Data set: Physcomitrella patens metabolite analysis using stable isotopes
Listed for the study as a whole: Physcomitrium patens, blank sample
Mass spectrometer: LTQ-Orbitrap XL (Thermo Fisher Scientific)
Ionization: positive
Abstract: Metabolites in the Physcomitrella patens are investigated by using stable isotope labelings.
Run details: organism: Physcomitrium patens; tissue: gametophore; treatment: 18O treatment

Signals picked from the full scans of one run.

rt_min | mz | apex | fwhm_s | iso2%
22.45 | 321.218 | 5.5e5 | 9 | -
22.66 | 395.192 | 2.2e6 | 12 | -
22.66 | 397.196 | 1.7e6 | 12 | 9
22.66 | 377.182 | 8.5e5 | 10 | -
22.66 | 440.250 | 3.1e5 | 10 | 76
22.78 | 321.217 | 2.3e5 | 12 | -
22.86 | 384.186 | 2.7e5 | 12 | -
22.94 | 410.202 | 1.4e6 | 10 | 10
22.94 | 393.175 | 1.1e6 | 10 | 9
22.94 | 438.233 | 9.1e5 | 10 | 9
23.14 | 393.175 | 1.4e6 | 12 | 9
23.14 | 410.202 | 1.2e6 | 12 | 9
23.14 | 438.233 | 7.7e5 | 10 | -
23.25 | 360.228 | 3.7e6 | 9 | 2
23.29 | 395.191 | 9.8e5 | 9 | -
23.29 | 397.195 | 7.0e5 | 9 | 9
23.29 | 377.181 | 3.5e5 | 9 | 12
23.45 | 184.189 | 1.8e5 | 7 | -
23.48 | 1118.463 | 2.1e5 | 10 | 14
23.48 | 1118.664 | 2.1e5 | 10 | 11
23.48 | 1118.864 | 1.9e5 | 10 | 8
23.51 | 637.276 | 2.2e6 | 9 | 77
23.51 | 635.271 | 1.9e6 | 9 | -
23.51 | 1115.665 | 1.4e6 | 9 | 8
23.51 | 1115.865 | 1.2e6 | 9 | 7
23.51 | 641.284 | 1.2e6 | 9 | -
23.51 | 1115.064 | 1.1e6 | 9 | 32
23.51 | 1114.864 | 9.0e5 | 9 | -
23.51 | 1114.663 | 6.0e5 | 9 | -
23.51 | 1114.463 | 2.6e5 | 9 | -
23.54 | 183.186 | 3.3e6 | 9 | 1
23.54 | 1115.464 | 1.3e6 | 9 | 12
23.54 | 1115.264 | 1.3e6 | 9 | 15
23.54 | 195.088 | 6.2e5 | 100 | -
23.60 | 653.271 | 4.3e5 | 10 | 80
23.60 | 651.266 | 2.7e5 | 10 | -
23.60 | 657.279 | 2.4e5 | 10 | 46
23.64 | 172.133 | 3.9e5 | 9 | -
23.64 | 1101.458 | 2.8e5 | 9 | 10
23.64 | 1101.258 | 2.6e5 | 9 | 12
23.64 | 1101.658 | 2.3e5 | 9 | 7
23.64 | 1101.057 | 2.3e5 | 9 | 19
23.64 | 1100.857 | 1.9e5 | 9 | 32
23.71 | 473.202 | 4.0e5 | 11 | 85
23.71 | 209.142 | 1.7e5 | 11 | -
23.75 | 490.229 | 7.9e5 | 11 | 96
23.75 | 207.138 | 3.5e5 | 8 | -
23.75 | 494.237 | 2.5e5 | 11 | 10
23.78 | 182.190 | 7.8e5 | 6 | -
23.78 | 172.133 | 6.2e5 | 14 | -
23.78 | 195.088 | 5.6e5 | 22 | -
23.78 | 217.191 | 3.8e5 | 19 | -
23.85 | 643.289 | 3.3e5 | 26 | -
23.91 | 374.144 | 3.3e5 | 10 | 9
24.01 | 430.244 | 2.8e5 | 8 | -
24.11 | 241.203 | 2.1e6 | 8 | -
24.14 | 388.160 | 5.6e5 | 11 | 17
24.38 | 195.088 | 5.6e5 | 30 | -
24.42 | 450.187 | 8.0e5 | 10 | 60
24.42 | 454.196 | 4.5e5 | 10 | 89
24.42 | 458.204 | 4.2e5 | 10 | -
24.68 | 195.088 | 5.8e5 | 27 | -
24.71 | 637.275 | 2.1e6 | 23 | 87
24.71 | 635.271 | 1.5e6 | 23 | -
24.71 | 641.284 | 1.5e6 | 23 | 37
25.43 | 457.207 | 6.5e5 | 14 | 52
25.43 | 474.233 | 2.4e5 | 12 | 52
25.43 | 191.143 | 1.9e5 | 7 | -
25.83 | 476.249 | 1.9e5 | 12 | 52
26.43 | 163.133 | 3.4e5 | 10 | -
27.11 | 207.159 | 1.4e6 | 11 | 1
27.11 | 252.217 | 9.5e5 | 11 | 1
27.11 | 224.185 | 8.8e5 | 11 | 1
27.85 | 195.087 | 5.3e5 | 45 | -
28.04 | 274.165 | 2.9e5 | 10 | -
28.16 | 195.087 | 5.0e5 | 12 | -
28.28 | 195.087 | 5.2e5 | 36 | -
28.50 | 442.228 | 6.1e6 | 10 | 14
28.50 | 470.260 | 6.6e5 | 8 | 10
28.50 | 351.128 | 3.7e5 | 10 | 11
28.50 | 249.060 | 3.4e5 | 10 | 11
28.50 | 866.423 | 3.1e5 | 8 | 28
28.50 | 369.139 | 3.0e5 | 10 | 13
28.50 | 425.202 | 1.9e5 | 10 | 11
28.50 | 406.056 | 1.8e5 | 10 | 13
28.50 | 447.184 | 1.7e5 | 10 | 11
28.93 | 195.087 | 4.4e5 | 14 | -
28.93 | 271.242 | 1.9e5 | 10 | -
28.97 | 539.248 | 1.9e5 | 10 | 107
29.25 | 195.087 | 4.2e5 | 14 | -
29.29 | 223.063 | 1.0e6 | 381 | -
29.37 | 171.149 | 4.0e5 | 14 | 1
29.53 | 195.087 | 4.4e5 | 32 | -
29.53 | 325.248 | 1.8e5 | 10 | -
29.93 | 271.242 | 2.3e5 | 12 | -
30.09 | 264.232 | 8.4e5 | 12 | -
30.25 | 334.186 | 3.8e5 | 10 | -
30.33 | 195.087 | 4.1e5 | 38 | -
30.61 | 571.087 | 1.7e5 | 14 | 28
30.73 | 195.087 | 3.9e5 | 114 | -
31.53 | 244.190 | 3.6e5 | 12 | -
32.72 | 195.088 | 2.7e5 | 17 | -
32.80 | 195.087 | 3.6e5 | 22 | -
33.17 | 195.087 | 3.5e5 | 22 | -
33.42 | 195.087 | 3.4e5 | 22 | -
34.12 | 195.087 | 2.9e5 | 10 | -
34.28 | 195.087 | 3.0e5 | 23 | -
35.19 | 228.268 | 1.7e5 | 12 | -
35.55 | 228.196 | 6.2e5 | 21 | 1
35.55 | 432.238 | 2.3e5 | 11 | 3
35.63 | 199.180 | 5.4e5 | 14 | 1
36.11 | 223.063 | 7.0e5 | 181 | -
36.27 | 297.082 | 2.7e5 | 485 | -
37.02 | 599.410 | 3.6e5 | 44 | 9
37.06 | 404.207 | 5.1e6 | 13 | 2
37.06 | 387.180 | 5.0e6 | 11 | 2
37.06 | 432.238 | 3.0e6 | 20 | 3
37.06 | 790.380 | 2.8e6 | 11 | 13
37.06 | 241.567 | 2.7e5 | 11 | -
37.06 | 285.133 | 2.4e5 | 11 | -
37.06 | 418.223 | 2.3e5 | 22 | 3
37.06 | 489.227 | 2.0e5 | 9 | 3
37.06 | 474.249 | 1.9e5 | 15 | 3
37.06 | 165.076 | 1.9e5 | 11 | -
37.22 | 249.206 | 2.5e6 | 19 | 1
37.22 | 266.233 | 8.1e5 | 19 | 1
37.22 | 294.264 | 7.8e5 | 19 | 1
37.50 | 219.187 | 1.8e5 | 13 | -
37.67 | 195.088 | 2.3e5 | 37 | -
37.97 | 387.180 | 3.0e5 | 12 | -
37.97 | 432.238 | 2.6e5 | 12 | 2
38.05 | 225.196 | 1.5e6 | 12 | 1
38.29 | 195.088 | 2.1e5 | 96 | -
38.76 | 601.414 | 3.5e5 | 18 | 88
38.76 | 599.410 | 3.2e5 | 18 | -
38.76 | 432.238 | 2.1e5 | 13 | 3
38.76 | 605.423 | 1.7e5 | 18 | 31
39.61 | 520.340 | 2.3e5 | 15 | 6
39.82 | 195.088 | 1.9e5 | 35 | -
40.24 | 544.340 | 1.9e5 | 13 | 7
40.53 | 583.415 | 1.7e5 | 23 | 7
40.58 | 389.112 | 2.2e5 | 599 | -
41.08 | 271.242 | 3.2e5 | 15 | 2
41.53 | 601.414 | 8.0e5 | 15 | 104
41.53 | 605.423 | 4.9e5 | 15 | 30
41.53 | 599.410 | 3.9e5 | 15 | -
41.65 | 454.293 | 2.4e5 | 15 | 5
42.07 | 496.340 | 7.9e5 | 15 | 6
42.31 | 358.368 | 3.2e5 | 10 | -
42.44 | 374.363 | 2.7e5 | 10 | -
42.52 | 440.410 | 5.8e5 | 12 | -
42.86 | 326.378 | 1.8e5 | 10 | -
43.06 | 585.419 | 1.0e6 | 14 | 78
43.06 | 583.415 | 6.7e5 | 14 | -
43.06 | 589.428 | 3.2e5 | 14 | 6
43.29 | 928.600 | 2.4e5 | 133 | -
43.34 | 540.426 | 2.5e5 | 10 | -
44.05 | 463.131 | 2.5e5 | 573 | -
44.25 | 200.201 | 5.4e5 | 12 | -
44.92 | 468.441 | 7.7e5 | 10 | 3
45.08 | 959.650 | 2.6e5 | 116 | -
45.08 | 617.514 | 2.1e5 | 106 | -
45.08 | 619.521 | 1.7e5 | 121 | -
45.12 | 618.518 | 1.9e5 | 119 | -
45.17 | 594.377 | 3.4e5 | 16 | 8
45.17 | 961.657 | 2.8e5 | 114 | 83
45.21 | 960.653 | 2.7e5 | 111 | -
45.21 | 964.667 | 1.9e5 | 116 | 54
45.21 | 958.647 | 1.9e5 | 124 | -
45.56 | 267.172 | 2.7e5 | 13 | -
45.73 | 484.385 | 2.0e5 | 13 | -
45.82 | 568.457 | 3.6e5 | 10 | -
45.82 | 487.297 | 1.9e5 | 45 | 5
45.86 | 532.355 | 8.6e5 | 51 | -
45.86 | 504.324 | 2.2e5 | 45 | 6
45.94 | 888.532 | 2.4e5 | 15 | 31
45.94 | 691.442 | 1.9e5 | 15 | 15
45.94 | 529.389 | 1.9e5 | 15 | 7
45.99 | 440.358 | 2.6e5 | 13 | -
46.03 | 620.432 | 2.0e5 | 12 | 87
46.19 | 396.332 | 3.8e5 | 15 | -
46.40 | 352.306 | 2.6e5 | 15 | -
46.40 | 335.279 | 1.7e5 | 15 | -
47.05 | 848.625 | 1.8e5 | 99 | -
47.09 | 821.597 | 1.3e6 | 149 | -
47.09 | 337.274 | 3.2e5 | 132 | -
47.24 | 820.593 | 2.4e6 | 149 | -
47.24 | 641.514 | 8.7e5 | 144 | -
47.24 | 803.567 | 4.4e5 | 136 | 15
47.24 | 822.600 | 3.8e5 | 144 | -
47.24 | 825.549 | 1.9e5 | 177 | -
47.47 | 642.517 | 3.9e5 | 139 | -
47.69 | 728.486 | 1.7e5 | 16 | 13
47.73 | 660.432 | 2.6e5 | 16 | 16
47.96 | 338.341 | 4.8e6 | 55 | 2
48.11 | 554.176 | 6.8e5 | 357 | 23
48.11 | 826.516 | 3.6e5 | 16 | 23
48.11 | 371.101 | 3.1e5 | 509 | -
48.71 | 573.444 | 3.0e5 | 166 | -
48.76 | 551.425 | 9.9e5 | 47 | -
48.76 | 552.429 | 8.4e5 | 47 | -
48.76 | 554.435 | 8.2e5 | 47 | -
48.76 | 553.432 | 7.9e5 | 47 | -
48.76 | 555.439 | 7.1e5 | 47 | -
48.76 | 568.428 | 5.9e5 | 159 | -
48.76 | 556.442 | 5.6e5 | 50 | -
48.76 | 570.434 | 4.6e5 | 149 | -
48.76 | 569.431 | 4.4e5 | 164 | -
48.76 | 557.445 | 4.0e5 | 47 | -
48.76 | 558.449 | 2.6e5 | 50 | -
48.76 | 559.452 | 1.7e5 | 47 | -
48.80 | 571.438 | 4.6e5 | 164 | -
48.80 | 572.441 | 4.1e5 | 161 | -
48.80 | 574.448 | 2.3e5 | 161 | -
48.80 | 575.451 | 1.7e5 | 159 | -
48.88 | 724.463 | 3.3e5 | 13 | 17
48.88 | 689.426 | 1.8e5 | 13 | 17
48.92 | 939.549 | 2.5e5 | 25 | 72
49.01 | 1004.631 | 4.5e5 | 36 | 19
49.09 | 284.295 | 6.6e5 | 31 | 2
49.18 | 660.432 | 2.6e5 | 15 | 15
49.35 | 601.425 | 5.4e5 | 34 | 12
49.35 | 763.489 | 3.1e5 | 36 | 8
49.39 | 954.615 | 2.2e5 | 39 | -
49.65 | 228.232 | 4.1e5 | 13 | -
49.70 | 629.195 | 3.0e5 | 306 | -
49.78 | 726.470 | 2.1e5 | 23 | 15
50.00 | 986.669 | 2.2e5 | 41 | 65
50.09 | 984.662 | 2.5e5 | 41 | -
50.13 | 985.666 | 2.6e5 | 44 | -
50.39 | 534.285 | 8.3e5 | 13 | 5
50.39 | 506.254 | 5.8e5 | 13 | 6
50.39 | 489.227 | 3.8e5 | 13 | -
50.39 | 520.270 | 2.6e5 | 13 | -
50.47 | 750.479 | 1.4e6 | 15 | 22
50.47 | 715.442 | 6.5e5 | 13 | 21
50.47 | 553.389 | 4.6e5 | 15 | 7
50.52 | 601.425 | 6.7e5 | 26 | 11
50.56 | 650.439 | 6.0e5 | 28 | 11
50.69 | 821.588 | 2.8e5 | 63 | -
50.69 | 820.584 | 2.5e5 | 63 | -
50.77 | 980.631 | 1.5e6 | 48 | 20
50.85 | 726.479 | 6.9e5 | 12 | 21
50.85 | 639.499 | 5.4e5 | 38 | 21
50.85 | 691.442 | 3.6e5 | 12 | 18
50.85 | 529.389 | 3.6e5 | 12 | 8
50.85 | 335.258 | 1.9e5 | 33 | 13
50.90 | 801.552 | 2.4e5 | 35 | 21
51.02 | 764.532 | 2.0e6 | 25 | 12
51.02 | 585.452 | 5.1e5 | 22 | 8
51.02 | 792.563 | 1.8e5 | 22 | 10
51.10 | 818.578 | 1.7e5 | 66 | -
51.19 | 819.582 | 2.5e5 | 66 | -
51.23 | 628.195 | 7.2e5 | 333 | -
51.23 | 726.480 | 6.1e5 | 13 | 19
51.23 | 703.215 | 2.9e5 | 233 | -
51.23 | 691.443 | 2.7e5 | 13 | 15
51.23 | 529.390 | 2.3e5 | 13 | -
51.23 | 630.192 | 2.0e5 | 300 | -
51.44 | 770.580 | 2.7e5 | 55 | 10
51.49 | 702.214 | 5.3e5 | 241 | -
51.49 | 776.233 | 4.7e5 | 233 | -
51.57 | 930.616 | 2.2e6 | 37 | 16
51.69 | 589.484 | 7.6e5 | 32 | -
51.69 | 751.537 | 3.3e5 | 29 | 10
51.81 | 280.264 | 8.6e5 | 14 | -
51.97 | 823.596 | 3.2e5 | 30 | -
51.97 | 822.593 | 3.2e5 | 32 | -
51.97 | 824.599 | 2.9e5 | 30 | 65
52.06 | 846.611 | 3.6e5 | 25 | 20
52.06 | 336.327 | 2.2e5 | 20 | -
52.19 | 583.416 | 1.7e5 | 40 | -
52.39 | 773.582 | 8.3e5 | 45 | 54
52.39 | 770.571 | 8.0e5 | 43 | -
52.44 | 772.578 | 1.0e6 | 45 | -
52.44 | 771.575 | 9.7e5 | 45 | -
52.44 | 769.568 | 6.5e5 | 45 | -
52.44 | 768.565 | 3.9e5 | 45 | -
52.44 | 591.492 | 3.1e5 | 35 | -
52.48 | 592.495 | 3.1e5 | 35 | -
52.48 | 799.606 | 3.0e5 | 32 | -
52.48 | 800.610 | 2.9e5 | 32 | -
52.48 | 593.498 | 2.7e5 | 35 | -
52.48 | 801.613 | 2.7e5 | 30 | 50
52.48 | 798.602 | 2.7e5 | 30 | -
52.48 | 797.600 | 2.1e5 | 32 | -
52.48 | 594.502 | 2.0e5 | 35 | -
52.90 | 615.501 | 2.6e5 | 23 | 8
52.94 | 956.634 | 1.4e6 | 33 | 18
53.02 | 961.590 | 1.7e5 | 36 | 17
53.11 | 401.286 | 1.9e5 | 15 | -
53.15 | 352.322 | 3.0e5 | 21 | -
53.24 | 770.582 | 5.6e5 | 29 | 8
53.24 | 924.274 | 5.1e5 | 49 | 56
53.24 | 998.293 | 2.7e5 | 56 | 68
53.28 | 391.286 | 4.8e5 | 18 | -
53.46 | 702.482 | 1.9e5 | 10 | 22
53.50 | 850.255 | 4.3e5 | 59 | 46
53.50 | 777.236 | 2.7e5 | 56 | -
53.50 | 1072.312 | 1.8e5 | 56 | -
53.63 | 796.587 | 1.6e6 | 20 | 13
53.63 | 924.264 | 3.9e5 | 63 | -
53.67 | 850.247 | 3.5e5 | 108 | -
53.67 | 617.509 | 1.8e5 | 23 | -
53.67 | 810.603 | 1.8e5 | 20 | -
53.71 | 611.275 | 2.5e5 | 18 | 8
53.71 | 824.618 | 1.7e5 | 23 | 15
53.84 | 665.509 | 2.0e5 | 25 | 10
53.88 | 1006.639 | 1.1e6 | 36 | 21
54.01 | 776.228 | 3.9e5 | 105 | 36
54.08 | 799.589 | 2.1e5 | 25 | 62
54.08 | 798.584 | 2.0e5 | 25 | -
54.12 | 602.414 | 8.5e5 | 13 | -
54.12 | 604.418 | 7.2e5 | 13 | -
54.12 | 607.422 | 2.6e5 | 13 | 4
54.19 | 740.526 | 3.5e5 | 20 | 10
54.30 | 702.209 | 4.1e5 | 60 | -
54.30 | 770.573 | 3.4e5 | 26 | 10
54.30 | 956.625 | 2.0e5 | 20 | 16
54.45 | 601.411 | 1.9e6 | 17 | 86
54.45 | 599.406 | 1.6e6 | 17 | -
54.45 | 605.419 | 8.6e5 | 17 | 33
54.52 | 583.412 | 7.7e5 | 27 | 15
54.71 | 256.262 | 4.2e5 | 15 | -
54.76 | 849.607 | 6.2e5 | 43 | 63
54.76 | 282.221 | 5.8e5 | 13 | -
54.80 | 846.597 | 7.6e5 | 43 | -
54.80 | 848.604 | 6.9e5 | 43 | -
54.80 | 844.590 | 5.4e5 | 43 | -
54.93 | 845.594 | 7.6e5 | 43 | -
54.93 | 847.600 | 7.6e5 | 43 | -
54.93 | 853.620 | 1.9e5 | 43 | -
55.06 | 926.582 | 2.3e5 | 18 | 30
55.14 | 998.284 | 2.6e5 | 108 | 63
55.18 | 771.501 | 1.7e5 | 20 | 13
55.22 | 766.546 | 1.8e6 | 22 | 12
55.26 | 587.467 | 2.3e5 | 32 | 8
55.30 | 794.577 | 2.6e5 | 35 | 14
55.30 | 780.562 | 2.5e5 | 35 | 12
55.34 | 282.279 | 2.3e6 | 15 | 2
55.34 | 982.646 | 1.0e6 | 38 | 20
55.47 | 641.514 | 2.6e5 | 30 | 9
55.89 | 764.537 | 2.6e5 | 45 | -
55.93 | 750.522 | 3.3e5 | 50 | 13
56.06 | 708.511 | 1.2e6 | 60 | -
56.10 | 935.649 | 3.5e5 | 52 | -
56.10 | 934.646 | 2.5e5 | 50 | -
56.10 | 663.454 | 1.9e5 | 59 | 13
56.18 | 938.659 | 5.3e5 | 52 | 77
56.22 | 937.656 | 5.5e5 | 52 | -
56.22 | 680.480 | 5.3e5 | 57 | 10
56.22 | 936.653 | 4.4e5 | 52 | -
56.43 | 694.496 | 1.3e6 | 54 | 12
56.63 | 593.276 | 1.9e5 | 15 | 56
56.67 | 932.631 | 2.8e5 | 25 | -
56.67 | 851.251 | 2.1e5 | 61 | -
56.67 | 938.285 | 1.9e5 | 34 | 54
56.71 | 864.267 | 2.1e5 | 34 | 41
56.71 | 417.369 | 2.1e5 | 10 | -
56.80 | 490.817 | 6.0e5 | 7 | -
56.80 | 467.801 | 3.4e5 | 7 | -
56.80 | 244.191 | 3.0e5 | 12 | -
56.80 | 508.828 | 2.9e5 | 7 | -
56.80 | 750.522 | 2.6e5 | 9 | -
56.80 | 527.849 | 1.9e5 | 22 | -
56.80 | 228.196 | 1.7e5 | 9 | -
56.83 | 167.013 | 5.6e5 | 6 | -
56.83 | 201.976 | 4.7e5 | 8 | 36
56.83 | 788.522 | 4.4e5 | 6 | 10
56.83 | 125.986 | 2.9e5 | 6 | -
56.83 | 354.932 | 1.7e5 | 6 | -
56.87 | 172.956 | 9.8e5 | 8 | -
56.87 | 141.958 | 3.6e5 | 6 | -
56.87 | 174.953 | 3.3e5 | 8 | -
56.87 | 213.983 | 1.7e5 | 8 | -
